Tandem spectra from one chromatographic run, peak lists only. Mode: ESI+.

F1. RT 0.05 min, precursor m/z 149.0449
Dominant:
73.047; 75.027; 91.058; 93.038; 121.029; 149.044
Intermediate:
115.970; 116.966; 121.039; 133.015; 138.986

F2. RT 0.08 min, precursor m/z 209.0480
Dominant:
185.927; 203.938
Intermediate:
85.877; 151.882; 190.934

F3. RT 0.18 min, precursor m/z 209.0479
Dominant:
203.938
Intermediate:
57.931; 185.928; 209.048

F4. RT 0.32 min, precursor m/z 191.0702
Dominant:
69.034; 81.034; 91.055; 97.029; 105.070; 107.049; 109.029; 115.054; 117.070; 121.029; 121.065; 125.023; 127.039; 133.065; 145.065; 160.052; 161.060; 173.060; 191.069
Intermediate:
79.055; 95.050; 163.075

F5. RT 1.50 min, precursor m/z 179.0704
Dominant:
81.034; 105.070; 122.060; 123.044; 133.065; 137.060; 179.069
Intermediate:
59.050; 69.034; 91.055; 95.050; 107.049; 108.044; 109.065; 119.049; 119.086; 123.080; 137.080; 151.040; 151.075; 161.060; 161.095

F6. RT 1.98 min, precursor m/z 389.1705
Dominant:
215.070; 244.097
Intermediate:
52.007; 150.092; 196.096; 218.955; 389.175

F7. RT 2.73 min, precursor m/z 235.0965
Dominant:
191.070; 217.086
Intermediate:
57.070; 119.085; 121.065; 121.084; 122.068; 133.065; 147.080; 151.039; 171.080; 173.096; 175.075; 179.107; 189.055; 189.091; 190.062; 191.107; 199.076; 206.083; 207.090; 217.048

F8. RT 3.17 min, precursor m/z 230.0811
Dominant:
156.081; 184.076; 212.070
Intermediate:
129.070
Minor:
230.081

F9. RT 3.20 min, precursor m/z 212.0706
Dominant:
156.081; 184.076
Intermediate:
129.070; 212.071

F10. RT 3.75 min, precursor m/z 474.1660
Dominant:
302.129; 330.123; 348.134
Minor:
288.113; 304.144

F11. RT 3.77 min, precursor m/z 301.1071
Dominant:
183.080
Intermediate:
86.097; 211.111; 220.066; 227.070; 301.109
Minor:
57.070; 183.117; 198.149; 257.117

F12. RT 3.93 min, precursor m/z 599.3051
Dominant:
420.210; 567.279
Intermediate:
138.052; 237.120; 323.158; 434.225; 581.294
Minor:
63.029; 86.097; 188.068; 224.089; 277.152; 285.119; 337.173; 378.200; 384.187

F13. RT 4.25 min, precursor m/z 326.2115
Dominant:
227.081; 228.138; 255.076; 326.211
Intermediate:
181.076; 256.133
Minor:
91.055; 280.107

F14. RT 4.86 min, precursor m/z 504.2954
Dominant:
74.097
Intermediate:
57.071; 133.065

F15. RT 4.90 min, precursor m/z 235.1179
Dominant:
155.019; 169.035; 171.014; 183.050; 197.066; 199.045; 225.097; 227.076
Intermediate:
151.024; 153.003; 156.998; 172.993; 179.055; 181.035; 185.030; 207.086; 211.082
Minor:
137.008

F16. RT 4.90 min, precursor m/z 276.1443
Dominant:
155.019; 169.035; 171.014; 197.066; 199.045; 225.097; 227.076; 253.128
Intermediate:
151.024; 153.003; 156.998; 183.050; 207.086; 211.082
Minor:
172.994; 179.055; 185.030; 235.117

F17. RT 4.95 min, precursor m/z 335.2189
Dominant:
176.107; 335.219
Intermediate:
148.112; 154.159; 204.102; 261.197; 289.132; 289.190
Minor:
148.124; 186.105

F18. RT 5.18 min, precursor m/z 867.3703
Dominant:
437.193; 453.167
Intermediate:
438.196
Minor:
91.106; 116.922; 569.225

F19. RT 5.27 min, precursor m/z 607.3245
Dominant:
70.066; 187.108; 280.144; 308.139
Intermediate:
212.081; 213.066; 219.142; 280.111
Minor:
303.327

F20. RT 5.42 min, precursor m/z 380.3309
Dominant:
91.055; 134.096; 288.268; 380.331
Intermediate:
65.915; 68.054; 74.009; 166.078; 181.102; 258.084; 288.322; 303.338

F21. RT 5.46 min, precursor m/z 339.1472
Dominant:
229.001; 257.033; 285.064; 297.101; 313.095
Intermediate:
133.065; 214.985; 218.769; 227.022; 230.980; 232.996; 241.037; 243.018; 247.011; 255.053; 261.026; 269.069; 271.048; 275.042; 289.059; 303.074; 331.106

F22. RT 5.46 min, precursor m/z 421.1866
Dominant:
421.187
Intermediate:
379.141
Minor:
109.029; 171.901; 303.342; 332.094

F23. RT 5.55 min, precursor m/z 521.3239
Dominant:
477.333; 521.324
Intermediate:
51.919; 148.051; 246.884; 303.337; 375.362; 459.323
Minor:
75.928; 123.969; 152.938

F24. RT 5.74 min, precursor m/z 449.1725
Dominant:
133.065
Intermediate:
303.318
Minor:
146.809; 284.727; 412.878

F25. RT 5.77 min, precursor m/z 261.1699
Dominant:
151.024; 169.035; 171.014; 195.087; 197.066; 199.045; 223.118; 225.097; 227.077; 251.149; 253.128
Intermediate:
149.045; 153.003; 155.019; 167.055; 177.076; 179.055; 181.071; 183.050; 207.087; 209.102; 237.134

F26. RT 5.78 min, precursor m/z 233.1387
Dominant:
167.056; 169.035; 171.014; 195.087; 197.066; 223.118
Intermediate:
149.045; 151.024; 155.019; 179.055; 181.071; 199.046; 205.106; 209.102; 219.049; 225.097
Minor:
153.003; 177.076; 207.087

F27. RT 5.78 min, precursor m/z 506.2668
Dominant:
74.097
Intermediate:
57.071; 119.086; 218.278

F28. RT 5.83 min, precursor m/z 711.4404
Dominant:
498.341; 664.439; 711.438
Intermediate:
224.285; 303.142; 321.257; 344.169; 400.707; 664.318
Minor:
95.031; 124.061; 301.081; 368.671

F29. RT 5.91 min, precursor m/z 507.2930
Dominant:
507.292
Intermediate:
303.337
Minor:
81.977; 270.854; 353.292

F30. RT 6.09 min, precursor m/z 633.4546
Dominant:
633.454
Intermediate:
219.132; 219.159
Minor:
206.091; 507.251; 521.643

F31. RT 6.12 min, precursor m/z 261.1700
Dominant:
169.035; 171.014; 195.087; 197.066; 199.045; 209.102; 223.118; 225.097; 227.077; 251.149; 253.129
Intermediate:
151.024; 153.003; 155.019; 156.999; 167.055; 179.055; 181.071; 183.050; 207.087; 237.134
Minor:
233.138

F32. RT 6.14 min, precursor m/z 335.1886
Dominant:
211.027; 213.007; 214.986; 225.043; 227.022; 229.001; 239.058; 241.038; 255.053; 257.033; 267.090; 283.085; 309.136; 335.189
Intermediate:
197.012; 232.996; 247.012; 253.074; 275.043; 281.105; 285.064; 295.121

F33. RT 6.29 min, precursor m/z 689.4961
Dominant:
133.065; 353.228; 689.495
Intermediate:
307.674; 325.076; 409.255
Minor:
124.867

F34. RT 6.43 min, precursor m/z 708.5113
Dominant:
327.077; 383.141; 439.202; 495.265; 551.328; 607.391
Intermediate:
57.070; 663.452
Minor:
55.028; 58.934; 198.182; 204.232; 444.803; 626.838

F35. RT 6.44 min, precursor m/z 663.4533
Dominant:
57.071; 327.078; 383.140; 439.203; 495.265; 551.329
Intermediate:
607.387
Minor:
55.028; 147.117; 224.282; 327.036; 383.085

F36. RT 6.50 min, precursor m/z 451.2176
Dominant:
254.963; 268.977; 270.994; 282.993; 285.010; 297.010; 299.025; 327.056; 341.071; 355.087; 383.119; 451.218
Intermediate:
256.977; 303.319; 311.024; 313.039; 325.041; 331.048; 339.055; 353.071; 359.082; 381.101

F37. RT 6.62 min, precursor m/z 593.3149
Dominant:
551.267; 593.315
Intermediate:
220.268
Minor:
60.950; 65.922; 65.925; 216.880; 303.318; 509.228; 575.301

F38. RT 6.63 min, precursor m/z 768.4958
Dominant:
74.097; 217.912
Intermediate:
57.071; 167.070; 303.336; 473.278
Minor:
57.000; 58.047; 165.183; 210.834; 361.158; 393.705

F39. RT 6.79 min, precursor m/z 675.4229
Dominant:
675.421
Intermediate:
64.090; 303.314; 303.348; 460.225

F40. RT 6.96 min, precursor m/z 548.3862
Dominant:
74.097
Intermediate:
57.071; 217.798; 217.833; 224.242; 224.264
Minor:
50.071; 73.973; 76.960; 217.767; 217.870; 284.716; 303.343; 376.820; 469.246

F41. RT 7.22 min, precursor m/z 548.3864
Dominant:
74.097
Intermediate:
57.071; 96.080; 217.797; 217.837; 217.875; 222.024; 222.045; 276.268; 303.313
Minor:
75.014

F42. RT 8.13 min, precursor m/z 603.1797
Dominant:
198.965; 355.079; 467.205
Intermediate:
62.982; 242.955; 303.340; 311.090
Minor:
51.911

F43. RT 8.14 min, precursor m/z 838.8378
Dominant:
90.977; 158.964; 226.951
Intermediate:
362.927; 430.914
Minor:
224.255; 294.938

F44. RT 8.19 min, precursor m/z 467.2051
Dominant:
62.982; 198.965; 242.955; 311.090; 355.080; 467.205
Minor:
51.911; 224.944; 337.071

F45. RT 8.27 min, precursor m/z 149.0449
Dominant:
73.047; 91.058; 93.037; 121.029; 149.045
Intermediate:
65.039; 75.027; 116.972; 121.039

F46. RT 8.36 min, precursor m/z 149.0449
Dominant:
73.047; 75.027; 91.058; 93.037; 121.029; 149.045
Intermediate:
62.939; 65.039; 72.938; 89.032; 113.964; 116.972; 121.038

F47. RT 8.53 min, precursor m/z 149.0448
Dominant:
73.047; 75.027; 91.058; 93.037; 107.906; 115.970; 121.028; 149.045
Intermediate:
72.938; 113.964; 125.916; 131.974; 138.986; 144.000

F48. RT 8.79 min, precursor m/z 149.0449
Dominant:
73.047; 91.058; 93.037; 115.970; 121.029; 149.044
Intermediate:
50.967; 65.039; 66.017; 75.027; 79.949; 107.906; 116.037; 116.966; 121.039; 125.917; 138.986; 143.927

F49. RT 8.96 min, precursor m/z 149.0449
Dominant:
73.048; 75.027; 91.058; 93.037; 107.906; 115.970; 116.966; 121.028; 149.045
Intermediate:
121.038; 125.917; 138.986; 143.927

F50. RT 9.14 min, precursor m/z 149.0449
Dominant:
73.047; 91.058; 93.037; 121.028; 149.045
Intermediate:
75.027; 89.918; 107.906; 115.970; 116.966; 120.883; 121.039; 138.986; 143.928

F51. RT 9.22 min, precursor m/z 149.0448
Dominant:
73.047; 75.027; 91.058; 93.037; 115.970; 121.029; 149.045
Intermediate:
54.893; 65.039; 71.006; 93.043; 93.056; 105.950; 107.905; 121.039; 138.984

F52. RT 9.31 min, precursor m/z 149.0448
Dominant:
73.047; 75.027; 91.058; 93.037; 121.028; 149.045
Intermediate:
115.970; 116.967; 138.986

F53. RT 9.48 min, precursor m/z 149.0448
Dominant:
73.048; 75.027; 91.058; 93.037; 121.029; 149.045
Intermediate:
65.039; 107.906; 115.970; 121.065; 125.917; 143.927

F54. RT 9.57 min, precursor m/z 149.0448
Dominant:
73.047; 75.027; 91.058; 93.037; 121.029; 149.045
Intermediate:
65.039; 81.002; 107.906; 115.970; 121.064; 121.103; 138.986; 143.927

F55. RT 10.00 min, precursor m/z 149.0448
Dominant:
73.047; 75.027; 91.058; 93.037; 115.970; 121.028; 149.044
Intermediate:
116.966

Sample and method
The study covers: Botrytis cinerea, Bacillus subtilis
Acquired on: Q Exactive HF
Method: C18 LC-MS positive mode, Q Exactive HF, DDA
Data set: Botrytis-Bacillus - Interaction
Repository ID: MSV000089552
